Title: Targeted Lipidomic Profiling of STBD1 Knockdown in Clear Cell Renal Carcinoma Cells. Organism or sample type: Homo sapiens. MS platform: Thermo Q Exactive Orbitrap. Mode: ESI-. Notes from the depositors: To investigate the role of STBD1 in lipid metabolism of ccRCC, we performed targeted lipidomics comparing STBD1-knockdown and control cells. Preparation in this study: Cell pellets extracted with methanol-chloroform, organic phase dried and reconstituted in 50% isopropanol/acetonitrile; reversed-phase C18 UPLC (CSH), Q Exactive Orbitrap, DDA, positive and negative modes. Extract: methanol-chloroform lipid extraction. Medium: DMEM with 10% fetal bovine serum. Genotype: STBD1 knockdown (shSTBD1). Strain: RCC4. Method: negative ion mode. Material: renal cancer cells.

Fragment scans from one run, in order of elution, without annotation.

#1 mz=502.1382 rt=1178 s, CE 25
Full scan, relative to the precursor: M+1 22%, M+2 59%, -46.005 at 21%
456.1331 / 100, 220.8531 / 30, 359.9925 / 20, 208.0144 / 16, 359.0959 / 15.

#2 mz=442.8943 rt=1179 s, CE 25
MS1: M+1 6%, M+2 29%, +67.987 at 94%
102.9556 / 100, 112.9839 / 37, 238.9311 / 32, 94.9224 / 13, 358.9921 / 13, 428.3171 / 12, 282.9323 / 12, 124.9324 / 11, 280.2023 / 11.

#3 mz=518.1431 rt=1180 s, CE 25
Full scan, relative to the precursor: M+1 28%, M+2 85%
409.1363 / 100, 482.1653 / 67, 119.9454 / 58, 452.9223 / 31, 260.7513 / 24, 343.3863 / 23, 131.8649 / 22.

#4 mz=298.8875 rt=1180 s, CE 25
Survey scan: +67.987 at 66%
94.9237 / 100, 102.9548 / 21, 104.9520 / 21, 213.2688 / 9, 167.1982 / 9, 228.1283 / 8.

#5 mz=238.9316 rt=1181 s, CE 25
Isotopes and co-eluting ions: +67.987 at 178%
102.9555 / 100, 112.9840 / 12, 195.1384 / 9, 85.9714 / 4, 93.8798 / 4, 121.1221 / 3.

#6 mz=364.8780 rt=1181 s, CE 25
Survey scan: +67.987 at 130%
92.9265 / 100, 102.9555 / 72, 228.9029 / 24, 185.2170 / 10.

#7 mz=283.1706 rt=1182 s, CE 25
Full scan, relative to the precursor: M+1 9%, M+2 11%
283.1682 / 100, 163.1118 / 23, 95.0800 / 11, 107.0487 / 11.

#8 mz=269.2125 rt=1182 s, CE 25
269.2120 / 100, 92.9264 / 52, 107.0485 / 18, 94.9232 / 17, 152.8825 / 16, 150.8859 / 9, 225.2212 / 7, 135.0697 / 7.

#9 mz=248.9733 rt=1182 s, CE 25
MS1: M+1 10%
248.9731 / 100, 112.9843 / 3.

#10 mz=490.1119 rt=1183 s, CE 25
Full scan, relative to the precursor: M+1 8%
381.1061 / 100, 454.1375 / 75, 250.1591 / 27, 99.9168 / 22.

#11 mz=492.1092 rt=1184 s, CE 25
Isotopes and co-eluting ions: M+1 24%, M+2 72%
456.1330 / 100, 492.1098 / 39, 220.8531 / 25, 383.1013 / 12, 381.1033 / 11, 217.8669 / 10, 401.7691 / 7.

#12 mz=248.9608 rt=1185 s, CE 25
112.9843 / 100.

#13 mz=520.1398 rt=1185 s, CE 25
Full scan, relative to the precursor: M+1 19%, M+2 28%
411.1341 / 100, 119.9455 / 69, 484.1613 / 64, 154.9667 / 55, 441.8861 / 50, 482.1905 / 50, 87.1108 / 48, 212.8723 / 45.

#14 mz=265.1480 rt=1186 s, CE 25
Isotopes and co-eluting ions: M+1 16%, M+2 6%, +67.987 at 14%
265.1478 / 100, 96.9583 / 6, 112.9840 / 4, 220.8188 / 3, 184.8432 / 3, 148.8563 / 3, 229.1417 / 3.

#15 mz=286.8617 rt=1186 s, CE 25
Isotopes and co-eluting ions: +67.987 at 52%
92.9266 / 100, 102.9556 / 7, 246.0859 / 6.

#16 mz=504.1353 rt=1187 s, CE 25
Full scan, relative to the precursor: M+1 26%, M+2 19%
458.1310 / 100, 222.8487 / 30, 97.4791 / 24, 82.6766 / 14, 148.3218 / 14, 91.4472 / 13, 75.1528 / 12, 196.3935 / 12, 102.3842 / 12, 345.4416 / 11, 191.0215 / 11.

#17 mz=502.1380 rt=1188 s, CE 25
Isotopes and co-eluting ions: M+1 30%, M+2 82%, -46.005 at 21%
456.1330 / 100, 220.8535 / 22, 268.8050 / 15, 343.0771 / 15, 118.9640 / 13.

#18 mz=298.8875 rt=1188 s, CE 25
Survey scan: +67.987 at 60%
94.9237 / 100, 102.9551 / 30, 104.9522 / 30, 262.8942 / 8, 196.8604 / 6.

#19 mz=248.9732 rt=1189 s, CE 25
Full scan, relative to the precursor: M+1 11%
248.9731 / 100, 112.9843 / 3.

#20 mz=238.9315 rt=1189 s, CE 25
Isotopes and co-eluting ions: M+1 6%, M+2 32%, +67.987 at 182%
102.9555 / 100, 195.1387 / 10, 112.9841 / 9, 181.0537 / 3.

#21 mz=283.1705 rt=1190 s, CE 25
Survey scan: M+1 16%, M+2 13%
283.1678 / 100, 107.0486 / 13, 163.1117 / 11, 212.1240 / 10.

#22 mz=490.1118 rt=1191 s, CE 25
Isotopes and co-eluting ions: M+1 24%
381.1053 / 100, 454.1329 / 88, 125.8720 / 37, 444.0468 / 32, 456.4689 / 30, 119.9456 / 27.

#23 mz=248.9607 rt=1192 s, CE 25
112.9843 / 100.

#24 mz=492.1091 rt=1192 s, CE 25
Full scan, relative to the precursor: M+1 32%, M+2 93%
456.1322 / 100, 492.1078 / 36, 220.8526 / 27, 383.1031 / 21, 173.8355 / 6.

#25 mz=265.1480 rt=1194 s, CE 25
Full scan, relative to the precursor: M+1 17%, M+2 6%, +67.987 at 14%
265.1477 / 100, 96.9582 / 7, 97.4809 / 4, 90.0179 / 3, 109.5652 / 3, 92.2637 / 3.

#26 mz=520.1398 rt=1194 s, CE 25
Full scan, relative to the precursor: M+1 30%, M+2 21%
411.1295 / 100, 484.1635 / 58, 409.1319 / 52, 127.8694 / 45, 206.2064 / 42, 195.0012 / 40, 280.0287 / 40, 145.8459 / 40, 169.8979 / 39.

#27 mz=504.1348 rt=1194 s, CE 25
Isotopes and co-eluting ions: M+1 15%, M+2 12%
458.1301 / 100, 222.8500 / 26, 231.9321 / 18, 279.0534 / 15, 349.2850 / 14, 93.1262 / 12.

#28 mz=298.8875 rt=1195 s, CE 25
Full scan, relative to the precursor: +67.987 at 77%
94.9236 / 100, 104.9522 / 19, 102.9551 / 13, 87.9548 / 7.

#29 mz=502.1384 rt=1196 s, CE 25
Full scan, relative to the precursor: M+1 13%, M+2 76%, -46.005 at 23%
456.1321 / 100, 220.8533 / 36, 83.9622 / 11, 190.9620 / 11, 202.8438 / 11, 421.3011 / 11.

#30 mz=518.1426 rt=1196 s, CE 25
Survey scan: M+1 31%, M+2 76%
409.1364 / 100, 119.9461 / 34, 232.2033 / 29, 95.8852 / 27, 197.1915 / 26.

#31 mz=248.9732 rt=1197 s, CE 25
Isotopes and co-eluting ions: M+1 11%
248.9731 / 100, 112.9843 / 3.

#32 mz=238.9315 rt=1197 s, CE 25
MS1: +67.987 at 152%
102.9555 / 100, 195.1391 / 13, 112.9843 / 9, 99.0115 / 4, 111.9889 / 3.

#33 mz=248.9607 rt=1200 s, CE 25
112.9843 / 100.

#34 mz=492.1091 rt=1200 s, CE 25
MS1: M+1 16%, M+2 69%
456.1325 / 100, 492.1088 / 31, 220.8531 / 30, 487.8429 / 7.

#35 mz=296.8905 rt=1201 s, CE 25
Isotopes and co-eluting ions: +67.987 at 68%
92.9266 / 100, 102.9554 / 44, 168.1229 / 5, 134.1412 / 4.

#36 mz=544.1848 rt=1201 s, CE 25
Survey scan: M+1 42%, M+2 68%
498.1784 / 100, 97.4784 / 42, 173.3388 / 31, 84.4609 / 30, 321.6587 / 29, 159.3034 / 28.

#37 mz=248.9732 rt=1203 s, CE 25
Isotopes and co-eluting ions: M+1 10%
248.9731 / 100, 112.9844 / 3.

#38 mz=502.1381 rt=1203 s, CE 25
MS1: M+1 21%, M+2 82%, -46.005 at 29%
456.1339 / 100, 220.8528 / 48, 396.1317 / 19, 341.1881 / 16, 214.2018 / 16.

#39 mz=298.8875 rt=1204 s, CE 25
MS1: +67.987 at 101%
94.9237 / 100, 104.9530 / 31, 102.9556 / 31, 104.9585 / 9, 262.8940 / 9, 295.7166 / 8, 77.9669 / 7.

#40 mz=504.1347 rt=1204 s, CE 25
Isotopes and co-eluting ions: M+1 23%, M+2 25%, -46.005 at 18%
458.1288 / 100, 425.4807 / 23, 222.8519 / 20, 186.8997 / 18, 105.8603 / 18, 314.9798 / 18.

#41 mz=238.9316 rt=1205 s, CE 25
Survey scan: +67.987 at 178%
102.9555 / 100, 112.9840 / 8, 195.1389 / 7.

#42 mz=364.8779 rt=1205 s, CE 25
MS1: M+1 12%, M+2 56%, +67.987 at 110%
92.9266 / 100, 102.9558 / 41, 228.9027 / 17, 259.7724 / 9, 159.0946 / 9, 127.0500 / 8.

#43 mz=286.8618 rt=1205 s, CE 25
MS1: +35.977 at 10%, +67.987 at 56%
92.9266 / 100, 102.9553 / 10, 218.8737 / 8, 188.1769 / 6, 144.8114 / 5.

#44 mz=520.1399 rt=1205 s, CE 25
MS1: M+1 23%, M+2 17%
411.1346 / 100, 484.1635 / 82, 409.1391 / 81, 207.8464 / 58, 487.4450 / 53, 341.2084 / 51, 384.0632 / 51, 121.9415 / 48, 111.0204 / 45.

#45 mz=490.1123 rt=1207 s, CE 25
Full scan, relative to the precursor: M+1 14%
381.1079 / 100, 97.4764 / 73, 454.1384 / 40, 147.9419 / 37, 97.4819 / 36, 83.2772 / 31, 242.3577 / 31, 112.2229 / 28, 91.1930 / 27.

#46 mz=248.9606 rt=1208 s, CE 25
112.9843 / 100.

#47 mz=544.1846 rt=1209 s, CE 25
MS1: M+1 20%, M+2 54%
498.1784 / 100, 244.8894 / 23, 117.9810 / 17, 76.0438 / 16, 264.7308 / 16, 262.9008 / 16, 199.7688 / 14.

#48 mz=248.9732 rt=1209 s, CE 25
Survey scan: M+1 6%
248.9731 / 100, 112.9844 / 2.

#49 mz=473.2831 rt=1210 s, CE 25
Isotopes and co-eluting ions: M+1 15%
473.2840 / 100, 97.4781 / 12, 299.1423 / 9, 124.6764 / 8.

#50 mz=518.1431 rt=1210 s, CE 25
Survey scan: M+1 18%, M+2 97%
409.1365 / 100, 119.9453 / 47, 482.1649 / 33, 408.4109 / 31, 450.1412 / 29.

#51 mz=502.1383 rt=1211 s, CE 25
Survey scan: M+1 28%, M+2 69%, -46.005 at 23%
456.1311 / 100, 220.8538 / 31, 75.0448 / 15, 305.7089 / 14.

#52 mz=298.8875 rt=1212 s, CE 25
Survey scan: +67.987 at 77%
94.9237 / 100, 104.9524 / 36, 102.9550 / 25, 262.8927 / 8.

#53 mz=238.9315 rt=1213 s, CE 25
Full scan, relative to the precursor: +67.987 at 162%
102.9555 / 100, 195.1388 / 8, 112.9842 / 6, 206.9424 / 6, 225.0664 / 3, 159.8291 / 3.

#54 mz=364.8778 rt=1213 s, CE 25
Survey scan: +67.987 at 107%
92.9267 / 100, 102.9554 / 58, 228.9028 / 18, 170.9439 / 14, 183.2373 / 11, 147.1079 / 11, 79.9894 / 10.

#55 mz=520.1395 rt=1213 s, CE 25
484.1668 / 100, 97.4788 / 91, 411.1324 / 72, 127.6614 / 56.

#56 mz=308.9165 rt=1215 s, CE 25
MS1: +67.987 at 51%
104.9526 / 100, 220.8530 / 25, 112.9843 / 19, 95.1302 / 8, 271.0725 / 8, 208.7623 / 6.

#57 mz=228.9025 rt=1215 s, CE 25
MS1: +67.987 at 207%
92.9266 / 100, 102.9557 / 34, 211.1344 / 12.

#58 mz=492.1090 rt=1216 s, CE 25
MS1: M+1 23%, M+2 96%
456.1328 / 100, 492.1082 / 34, 220.8529 / 27, 381.1063 / 13, 383.1036 / 10, 202.8412 / 8, 299.2194 / 7.

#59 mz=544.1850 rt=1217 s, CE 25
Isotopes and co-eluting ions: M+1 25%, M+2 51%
498.1812 / 100, 90.0558 / 30, 116.9854 / 27, 81.9559 / 26.

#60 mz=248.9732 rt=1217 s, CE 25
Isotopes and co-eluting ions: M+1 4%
248.9731 / 100, 112.9842 / 1.

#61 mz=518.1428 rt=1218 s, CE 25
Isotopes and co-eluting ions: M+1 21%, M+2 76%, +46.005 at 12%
409.1369 / 100, 119.9459 / 94, 482.1670 / 61, 125.8722 / 27, 458.1336 / 25, 512.2618 / 24, 222.8507 / 24, 201.1737 / 21.

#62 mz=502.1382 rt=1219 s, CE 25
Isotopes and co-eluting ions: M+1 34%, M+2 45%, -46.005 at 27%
456.1309 / 100, 220.8537 / 24, 214.8722 / 18, 197.1013 / 16, 169.1484 / 16, 238.2427 / 15, 79.0453 / 14.

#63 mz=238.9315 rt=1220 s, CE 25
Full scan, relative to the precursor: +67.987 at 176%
102.9555 / 100, 195.1393 / 8, 112.9843 / 5, 228.0790 / 4, 164.8940 / 3, 206.9428 / 3.

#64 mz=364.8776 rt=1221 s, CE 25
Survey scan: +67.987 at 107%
92.9267 / 100, 102.9555 / 82, 228.9025 / 15, 331.9215 / 11, 252.8761 / 11, 248.2830 / 10.

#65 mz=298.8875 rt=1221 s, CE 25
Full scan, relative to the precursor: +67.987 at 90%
94.9236 / 100, 104.9521 / 33, 102.9550 / 28, 158.1202 / 8, 119.8834 / 8.

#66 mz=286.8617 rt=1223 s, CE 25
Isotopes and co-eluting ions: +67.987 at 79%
92.9265 / 100, 102.9555 / 14, 150.8863 / 6, 177.0019 / 6, 129.1306 / 6, 230.9833 / 5.

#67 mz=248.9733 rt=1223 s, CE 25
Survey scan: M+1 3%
248.9731 / 100, 112.9842 / 1.

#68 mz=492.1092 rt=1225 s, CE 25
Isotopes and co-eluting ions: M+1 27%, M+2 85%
456.1305 / 100, 492.1081 / 38, 220.8522 / 32, 383.1002 / 17, 132.8324 / 13, 354.3150 / 12, 392.8640 / 12, 80.9723 / 12.

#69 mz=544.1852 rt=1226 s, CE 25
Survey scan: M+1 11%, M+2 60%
498.1788 / 100, 499.7791 / 40, 486.4725 / 40, 180.7824 / 38.

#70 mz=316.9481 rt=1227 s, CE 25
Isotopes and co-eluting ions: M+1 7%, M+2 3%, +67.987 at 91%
112.9843 / 100, 180.9725 / 6, 97.4774 / 3.

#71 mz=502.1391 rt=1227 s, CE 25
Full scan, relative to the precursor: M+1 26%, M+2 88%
456.1322 / 100, 181.9459 / 14, 281.1128 / 13, 306.9911 / 12, 236.8880 / 12.

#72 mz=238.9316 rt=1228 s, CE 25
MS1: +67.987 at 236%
102.9555 / 100, 112.9841 / 12, 195.1393 / 7, 206.9428 / 6, 164.8948 / 5.

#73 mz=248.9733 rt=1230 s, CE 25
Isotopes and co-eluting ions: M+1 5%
248.9731 / 100, 112.9843 / 2.

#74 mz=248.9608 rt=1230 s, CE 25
112.9843 / 100.

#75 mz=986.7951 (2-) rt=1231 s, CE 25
306.9191 / 100, 374.9060 / 84, 442.8943 / 66, 238.9312 / 65, 97.4809 / 60, 248.9595 / 56, 112.9841 / 54, 97.4745 / 47, 578.8679 / 46, 510.8806 / 45, 994.6340 / 31, 452.9248 / 29, 102.9553 / 26, 1953.9602 / 26.

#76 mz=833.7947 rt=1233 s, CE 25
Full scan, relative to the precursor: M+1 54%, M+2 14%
746.7632 / 100, 734.7662 / 86, 787.7779 / 16, 800.7192 / 12, 366.9390 / 11, 544.3380 / 11, 112.9842 / 11, 615.6801 / 10, 80.9066 / 10, 285.1792 / 10, 295.1723 / 9, 90.9545 / 8.

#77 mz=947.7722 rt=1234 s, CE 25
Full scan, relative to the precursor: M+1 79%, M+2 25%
115.9194 / 100, 158.9746 / 69, 100.9323 / 40, 112.9840 / 11, 248.9615 / 8, 121.8696 / 6, 242.1207 / 6, 230.2486 / 6, 424.1827 / 6, 94.1017 / 6, 453.3122 / 6, 442.2143 / 6, 551.9918 / 5, 248.1374 / 5.

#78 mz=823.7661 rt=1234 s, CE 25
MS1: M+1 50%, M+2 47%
112.9844 / 100, 627.2186 / 76, 586.5894 / 74, 248.9611 / 73, 232.0196 / 60, 474.1009 / 59.

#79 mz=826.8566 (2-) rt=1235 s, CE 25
112.9845 / 100, 248.9607 / 84, 97.4760 / 59, 316.9488 / 56, 995.6569 / 22, 293.7851 / 19, 235.6769 / 18, 114.5087 / 15.

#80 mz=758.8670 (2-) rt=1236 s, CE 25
112.9845 / 100, 316.9483 / 54, 97.4760 / 41, 248.9609 / 40, 180.9731 / 23, 384.9348 / 18, 722.8636 / 17, 452.9251 / 17, 931.6115 / 16, 860.9080 / 15, 1045.1617 / 15, 124.5573 / 14, 1157.7183 / 14, 92.2021 / 14.

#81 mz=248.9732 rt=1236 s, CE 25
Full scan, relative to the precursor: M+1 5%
248.9731 / 100, 112.9843 / 3.

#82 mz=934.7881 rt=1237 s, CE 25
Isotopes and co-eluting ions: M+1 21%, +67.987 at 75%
390.8913 / 100, 322.9042 / 84, 458.8797 / 76, 526.8662 / 61, 594.8550 / 35, 112.9839 / 33, 254.9180 / 14, 238.9322 / 11, 506.4283 / 10, 186.0434 / 10.

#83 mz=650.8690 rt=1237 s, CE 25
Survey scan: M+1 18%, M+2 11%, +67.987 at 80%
242.9432 / 100, 174.9554 / 73, 310.9306 / 25, 378.9193 / 14, 526.0587 / 10, 92.0747 / 9, 133.9264 / 9.

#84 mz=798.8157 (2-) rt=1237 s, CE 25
458.8792 / 100, 390.8923 / 95, 322.9039 / 69, 526.8661 / 54, 97.4775 / 43, 254.9169 / 27, 112.9841 / 17, 238.9302 / 15, 594.8528 / 15, 306.9189 / 14, 1197.6024 / 11, 1527.2214 / 11, 1334.6410 / 10, 157.1560 / 9.

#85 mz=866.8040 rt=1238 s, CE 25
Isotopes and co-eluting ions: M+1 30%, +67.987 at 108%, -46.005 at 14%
322.9041 / 100, 390.8926 / 97, 458.8803 / 86, 526.8698 / 60, 254.9180 / 28, 575.3068 / 16, 575.3804 / 13, 112.9844 / 11, 853.0504 / 10, 248.9589 / 9, 152.1465 / 9, 748.1205 / 9.

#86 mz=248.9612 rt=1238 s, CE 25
112.9844 / 100.

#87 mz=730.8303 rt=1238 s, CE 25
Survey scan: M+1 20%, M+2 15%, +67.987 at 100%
322.9046 / 100, 390.8920 / 63, 254.9164 / 49, 458.8819 / 27, 526.8695 / 11, 112.9841 / 10, 238.9319 / 6, 322.8666 / 6, 463.9509 / 6, 679.9436 / 5, 630.6529 / 5, 469.9441 / 5, 294.7059 / 5, 306.9200 / 5.

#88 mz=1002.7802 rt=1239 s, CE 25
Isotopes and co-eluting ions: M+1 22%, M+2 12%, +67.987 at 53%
458.8789 / 100, 526.8685 / 86, 390.8921 / 68, 322.9076 / 67, 112.9842 / 38, 594.8521 / 37, 254.9173 / 23, 662.8375 / 16, 306.9164 / 15, 95.9647 / 15, 279.7628 / 14, 963.7810 / 13, 128.9775 / 13.

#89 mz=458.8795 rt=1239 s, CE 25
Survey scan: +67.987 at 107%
254.9166 / 100, 186.9285 / 27, 322.9036 / 21, 414.1776 / 4.

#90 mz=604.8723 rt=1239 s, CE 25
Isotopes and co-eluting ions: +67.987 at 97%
575.3333 / 100, 112.9841 / 98, 248.9610 / 58, 149.9821 / 28, 285.2796 / 26, 261.0835 / 25.

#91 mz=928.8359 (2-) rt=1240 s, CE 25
316.9478 / 100, 248.9606 / 79, 384.9352 / 68, 112.9845 / 54, 452.9227 / 35, 520.9108 / 20, 452.8643 / 20, 180.9723 / 18, 97.4804 / 16, 520.8430 / 14, 588.9043 / 13, 1571.2090 / 11, 1266.3801 / 10, 1525.0621 / 9.
